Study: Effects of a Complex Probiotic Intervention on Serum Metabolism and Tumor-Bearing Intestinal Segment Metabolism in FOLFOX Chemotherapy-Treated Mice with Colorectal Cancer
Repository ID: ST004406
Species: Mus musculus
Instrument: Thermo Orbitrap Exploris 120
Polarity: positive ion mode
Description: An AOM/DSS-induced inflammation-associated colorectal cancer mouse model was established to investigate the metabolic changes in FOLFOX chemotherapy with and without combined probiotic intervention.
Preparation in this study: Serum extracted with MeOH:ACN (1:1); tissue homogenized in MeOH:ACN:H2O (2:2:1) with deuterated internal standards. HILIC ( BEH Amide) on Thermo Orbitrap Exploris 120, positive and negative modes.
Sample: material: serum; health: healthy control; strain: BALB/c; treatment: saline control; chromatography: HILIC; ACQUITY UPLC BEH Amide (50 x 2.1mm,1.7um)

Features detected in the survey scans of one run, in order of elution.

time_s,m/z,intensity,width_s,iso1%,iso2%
56,274.958,2.3e5,7,-,-
56,243.010,1.3e5,5,-,-
56,204.077,1.2e5,26,-,-
56,347.150,8.7e4,13,-,-
56,309.124,7.5e4,16,-,-
56,829.557,7.1e4,5,-,-
57,130.159,1.2e6,5,8,-
57,120.066,1.0e6,29,-,-
57,74.095,2.4e5,5,-,-
57,472.997,2.3e5,6,-,-
57,289.064,1.6e5,13,-,-
57,494.979,9.5e4,4,-,-
57,547.244,9.4e4,9,-,-
57,337.274,9.1e4,9,-,-
57,845.530,7.1e4,7,-,-
57,172.095,6.6e4,13,-,-
57,234.088,6.6e4,11,-,-
57,357.134,5.7e4,6,-,-
57,222.058,2.4e5,11,-,-
57,954.616,8.8e4,5,-,-
57,385.306,7.7e4,9,-,-
57,180.102,7.5e4,8,-,-
57,172.153,7.5e4,15,-,-
58,150.112,2.6e6,4,6,-
58,321.060,6.5e5,7,11,-
58,90.055,3.5e5,32,-,-
58,74.099,1.1e5,13,-,-
58,932.631,1.1e5,9,-,-
59,151.061,7.5e5,6,-,-
59,283.104,4.7e5,7,-,-
59,305.085,3.9e5,7,-,-
59,537.414,1.1e5,5,-,-
59,409.183,8.9e4,15,-,-
59,104.992,7.4e4,5,-,-
59,500.190,7.1e4,4,-,-
59,854.556,6.9e4,11,-,-
59,110.060,6.7e4,13,-,-
59,179.074,2.3e5,6,-,-
59,226.068,1.1e5,4,-,-
59,124.024,6.1e4,9,-,-
59,121.966,6.0e4,9,-,-
60,138.055,4.3e5,5,-,-
60,186.076,4.0e5,5,-,-
60,98.060,1.8e5,6,-,-
60,184.003,1.3e5,18,-,-
60,489.315,8.9e4,12,-,-
60,144.066,7.3e4,18,-,-
60,210.087,7.3e4,9,-,-
60,650.440,7.1e4,10,-,-
60,183.062,6.1e4,7,-,-
60,321.123,5.8e4,9,-,-
61,114.091,6.3e5,7,-,-
61,103.039,1.8e5,29,-,-
61,453.343,1.2e5,10,-,-
61,195.069,7.5e4,4,-,-
61,794.606,6.5e4,8,-,-
61,106.040,5.3e4,6,-,-
61,160.060,4.5e5,29,-,-
61,181.028,3.6e5,25,-,-
61,158.012,2.2e5,21,-,-
61,200.997,1.9e5,16,-,-
61,117.066,6.3e4,5,-,-
61,282.222,6.0e4,8,-,-
61,70.029,5.9e4,9,-,-
61,122.060,5.0e4,3,-,-
62,140.002,6.5e5,25,-,-
62,87.055,2.3e5,33,-,-
62,233.092,2.2e5,27,-,-
62,98.975,1.0e5,15,-,-
62,131.082,7.4e4,7,-,-
62,128.107,6.9e4,11,-,-
62,224.017,6.5e4,5,-,-
63,176.070,1.2e6,6,10,-
63,222.020,9.2e5,5,-,-
63,206.046,6.7e5,5,-,-
63,375.130,2.7e5,8,-,-
63,257.090,1.9e5,7,-,-
63,273.064,1.9e5,7,-,-
63,158.973,1.9e5,11,-,-
63,206.081,1.4e5,5,-,-
63,585.476,6.6e4,9,-,-
63,538.483,5.7e4,5,-,-
63,123.092,5.7e4,7,-,-
63,141.102,5.6e4,7,-,-
63,251.103,5.1e4,4,-,-
63,104.107,2.6e5,9,-,-
63,107.967,1.4e5,9,-,-
63,234.100,1.1e5,5,-,-
63,757.591,9.3e4,12,-,-
63,123.941,9.2e4,9,-,-
63,480.309,8.1e4,11,-,-
63,401.149,7.4e4,5,-,-
63,386.200,7.3e4,7,-,-
63,468.389,5.7e4,10,-,-
64,199.999,3.3e5,11,-,-
64,277.068,1.7e5,6,-,-
64,139.915,1.5e5,21,-,-
64,513.471,1.3e5,12,-,-
64,252.003,1.3e5,5,-,-
64,176.983,9.2e4,8,-,-
